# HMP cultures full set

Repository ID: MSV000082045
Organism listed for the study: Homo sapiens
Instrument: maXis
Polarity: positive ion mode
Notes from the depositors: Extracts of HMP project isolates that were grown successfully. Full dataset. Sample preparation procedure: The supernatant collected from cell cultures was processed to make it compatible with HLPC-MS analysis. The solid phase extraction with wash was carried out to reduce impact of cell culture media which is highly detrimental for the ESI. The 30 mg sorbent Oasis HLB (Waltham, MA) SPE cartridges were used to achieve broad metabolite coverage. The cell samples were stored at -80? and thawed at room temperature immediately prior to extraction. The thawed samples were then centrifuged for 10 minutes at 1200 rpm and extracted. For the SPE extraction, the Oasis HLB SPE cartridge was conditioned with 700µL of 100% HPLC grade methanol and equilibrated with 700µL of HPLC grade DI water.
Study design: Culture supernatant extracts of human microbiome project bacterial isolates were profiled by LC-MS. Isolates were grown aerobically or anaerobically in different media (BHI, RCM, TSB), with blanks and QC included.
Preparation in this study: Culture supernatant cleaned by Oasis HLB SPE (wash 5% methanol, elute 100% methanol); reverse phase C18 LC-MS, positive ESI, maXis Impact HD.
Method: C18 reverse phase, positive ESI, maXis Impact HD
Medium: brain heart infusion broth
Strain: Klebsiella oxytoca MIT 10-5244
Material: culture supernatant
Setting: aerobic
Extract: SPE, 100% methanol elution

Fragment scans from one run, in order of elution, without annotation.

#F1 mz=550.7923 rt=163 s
116.0697 [7]
120.0794 [6]
136.0748 [29]
155.0807 [18]
183.1480 [7]
213.0866 [10]
217.1330 [15]
230.1132 [100]
231.1160 [10]
235.1439 [15]
245.1281 [9]
263.1382 [9]
337.2231 [15]
365.2182 [18]

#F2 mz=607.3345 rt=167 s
86.0956 [9]
136.0744 [23]
155.0805 [17]
183.1489 [9]
185.1655 [12]
213.0874 [10]
213.1594 [12]
217.1326 [10]
230.1124 [100]
231.1160 [11]
240.1702 [6]
337.2235 [12]
365.2170 [8]
594.3195 [8]

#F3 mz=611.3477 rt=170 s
86.0959 [12]
101.0686 [9]
120.0787 [16]
126.0565 [9]
169.1326 [25]
197.1283 [29]
199.1450 [11]
217.1339 [10]
245.1130 [100]
246.1174 [11]
296.1950 [19]
344.1820 [10]
395.2660 [14]
583.3227 [16]

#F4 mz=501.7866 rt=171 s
86.0952 [44]
120.0794 [19]
127.0849 [10]
136.0741 [42]
155.0792 [18]
185.1637 [49]
213.1596 [32]
217.1337 [22]
229.1543 [100]
245.1274 [18]
286.1775 [13]
383.2287 [55]
384.2299 [20]
399.2035 [21]

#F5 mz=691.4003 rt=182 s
86.0948 [36]
120.0797 [82]
183.1492 [100]
211.1396 [52]
217.1299 [59]
222.1235 [55]
227.1018 [59]
229.1563 [52]
245.1291 [40]
344.1828 [91]
455.2621 [44]
523.8045 [39]
573.3544 [36]
688.4002 [75]

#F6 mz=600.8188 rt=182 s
86.0955 [63]
116.0734 [18]
120.0829 [14]
136.0734 [20]
155.0840 [15]
217.1351 [26]
229.1559 [52]
230.1608 [17]
286.1815 [15]
312.1543 [18]
372.1665 [15]
383.2304 [100]
411.2256 [21]
574.2937 [15]

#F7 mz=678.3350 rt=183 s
183.1467 [41]
211.1458 [31]
212.0572 [23]
229.1523 [12]
240.0505 [34]
258.0612 [60]
325.1393 [100]
326.2065 [60]
327.2064 [24]
353.1347 [42]
450.1874 [15]
535.2740 [12]
563.2805 [27]
678.3340 [18]

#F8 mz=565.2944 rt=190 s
84.0448 [7]
133.0584 [10]
193.0963 [54]
194.0949 [9]
198.1086 [6]
198.1234 [7]
221.0919 [21]
226.1181 [23]
230.1121 [100]
231.1179 [14]
339.2009 [7]
446.2065 [15]
468.2354 [7]
559.2919 [10]

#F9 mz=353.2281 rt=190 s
90.9464 [12]
104.0406 [8]
107.0929 [11]
123.0104 [12]
123.1137 [11]
141.9902 [9]
230.0992 [12]
238.0607 [10]
259.1243 [8]
285.0820 [11]
299.2302 [8]
305.0912 [11]
329.1342 [11]
353.2306 [100]

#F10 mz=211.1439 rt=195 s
86.0776 [5]
86.0959 [13]
98.0582 [7]
127.0877 [6]
140.1365 [5]
183.1521 [23]
184.1262 [4]
211.1460 [100]

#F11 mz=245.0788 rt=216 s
113.0607 [5]
120.0792 [20]
158.0338 [6]
172.1122 [8]
177.0046 [3]
182.9958 [4]
192.0021 [9]
192.0631 [3]
196.0363 [10]
198.9905 [3]
217.1311 [14]
245.0780 [100]

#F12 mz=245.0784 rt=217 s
86.0989 [6]
98.0590 [7]
120.0789 [19]
154.0711 [9]
158.9240 [13]
168.0144 [15]
185.0005 [6]
203.0848 [7]
206.0763 [12]
211.1395 [6]
224.1251 [6]
226.1825 [7]
245.0791 [100]

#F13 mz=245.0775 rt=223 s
86.0963 [12]
131.0490 [15]
143.0861 [11]
154.0750 [9]
155.1358 [10]
169.1339 [9]
175.1038 [12]
191.0833 [12]
208.1654 [12]
210.0755 [12]
217.1357 [10]
225.0507 [12]
234.0657 [9]
245.0770 [100]

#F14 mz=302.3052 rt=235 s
88.0755 [12]
106.0829 [6]
118.0166 [9]
136.9705 [6]
153.0321 [9]
157.0851 [8]
183.9669 [4]
196.9754 [7]
226.8817 [7]
230.0844 [7]
237.9205 [5]
259.0141 [4]
299.7631 [5]
302.3075 [100]

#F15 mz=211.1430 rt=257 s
74.9310 [8]
81.0674 [7]
86.0926 [10]
112.0202 [6]
114.0842 [5]
122.9463 [5]
127.0813 [6]
136.0396 [5]
138.1256 [9]
140.9140 [7]
167.0505 [5]
181.0906 [7]
193.0760 [7]
211.1457 [100]

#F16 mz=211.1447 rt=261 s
79.0154 [8]
86.0928 [15]
87.1007 [5]
114.0930 [8]
116.9337 [9]
127.0843 [7]
138.1273 [8]
154.0696 [11]
168.1178 [8]
170.8545 [6]
183.1497 [8]
185.1601 [10]
211.1455 [100]

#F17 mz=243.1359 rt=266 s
80.9466 [13]
120.0784 [41]
131.0490 [7]
137.0680 [12]
140.0557 [11]
155.0801 [12]
172.1142 [12]
179.0089 [12]
186.0881 [13]
190.0117 [9]
203.8783 [12]
211.0507 [9]
226.1822 [11]
243.1343 [100]

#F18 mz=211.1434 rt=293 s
86.0998 [6]
98.0620 [9]
98.9751 [6]
110.0655 [8]
114.0891 [15]
124.9872 [9]
125.0618 [8]
128.0734 [6]
128.9804 [5]
138.1261 [6]
140.0170 [7]
154.0728 [7]
196.0701 [7]
211.1457 [100]

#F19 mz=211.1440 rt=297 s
86.0961 [17]
87.1001 [5]
98.0598 [9]
109.0735 [6]
110.0595 [6]
133.9679 [5]
154.0784 [6]
155.1515 [5]
159.0526 [5]
166.1246 [9]
175.1019 [8]
182.9970 [5]
183.1525 [7]
211.1460 [100]

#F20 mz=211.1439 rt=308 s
86.0961 [9]
94.9784 [15]
98.0583 [6]
99.0579 [9]
114.0666 [8]
114.0885 [12]
138.0838 [7]
147.9775 [8]
154.0752 [11]
158.9989 [9]
166.1200 [7]
183.1650 [8]
187.0742 [18]
211.1416 [100]

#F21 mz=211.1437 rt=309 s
86.0965 [28]
98.9855 [7]
104.9633 [5]
120.9969 [6]
130.9988 [8]
138.1259 [13]
142.9924 [5]
152.0740 [5]
170.9608 [7]
184.1602 [8]
190.0021 [7]
211.1407 [100]

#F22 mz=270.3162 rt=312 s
76.9266 [8]
85.0963 [13]
157.0153 [11]
163.1503 [8]
180.1493 [11]
197.9316 [11]
217.1295 [13]
227.9698 [10]
270.3190 [100]

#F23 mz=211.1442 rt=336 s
84.9612 [8]
86.0949 [22]
97.9901 [8]
98.0574 [36]
115.0990 [11]
130.9673 [7]
150.0557 [12]
154.0712 [8]
166.1180 [7]
173.9817 [10]
180.9133 [10]
189.0969 [15]
199.0313 [8]
211.1457 [100]

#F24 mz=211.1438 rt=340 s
86.0952 [8]
149.9434 [7]
155.1543 [8]
183.1478 [7]
185.1645 [10]
187.1171 [9]
188.0272 [15]
211.1456 [100]

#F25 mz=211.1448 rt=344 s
86.0944 [9]
88.0298 [7]
161.9798 [12]
168.1505 [8]
211.1472 [100]

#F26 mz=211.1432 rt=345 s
84.9590 [12]
86.0936 [28]
95.0675 [11]
98.0580 [16]
154.0751 [13]
158.0244 [14]
170.0727 [14]
170.9555 [9]
183.1397 [11]
193.1361 [12]
211.1460 [100]

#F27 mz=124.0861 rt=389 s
84.9635 [5]
115.9612 [16]
116.9717 [7]
118.1541 [5]
124.0845 [100]

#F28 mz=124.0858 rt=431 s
83.0578 [6]
110.9614 [13]
115.9581 [4]
124.0861 [100]

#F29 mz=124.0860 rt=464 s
123.0923 [16]
124.0368 [11]
124.0850 [100]

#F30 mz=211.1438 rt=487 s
83.0839 [14]
86.0970 [15]
99.0627 [6]
128.0548 [10]
154.0682 [5]
211.1460 [100]

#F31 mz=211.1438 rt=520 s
83.0848 [9]
86.1024 [8]
98.0576 [6]
114.0938 [6]
154.0270 [5]
157.1997 [6]
183.1405 [5]
185.1609 [5]
211.1454 [100]

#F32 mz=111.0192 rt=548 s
78.9980 [46]
88.0018 [18]
97.0080 [100]
98.0103 [13]
106.0126 [11]

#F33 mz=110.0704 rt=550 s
88.0037 [27]
97.0074 [42]
97.9886 [13]
106.0150 [27]
107.0009 [10]
110.0677 [100]

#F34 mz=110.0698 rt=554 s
88.0024 [12]
89.0006 [19]
91.0066 [11]
93.0455 [14]
98.0025 [19]
100.0155 [12]
101.1056 [10]
106.0169 [28]
110.0731 [100]

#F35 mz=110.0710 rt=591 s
78.9991 [17]
88.0035 [23]
97.9972 [14]
100.0130 [19]
106.0140 [15]
110.0725 [100]
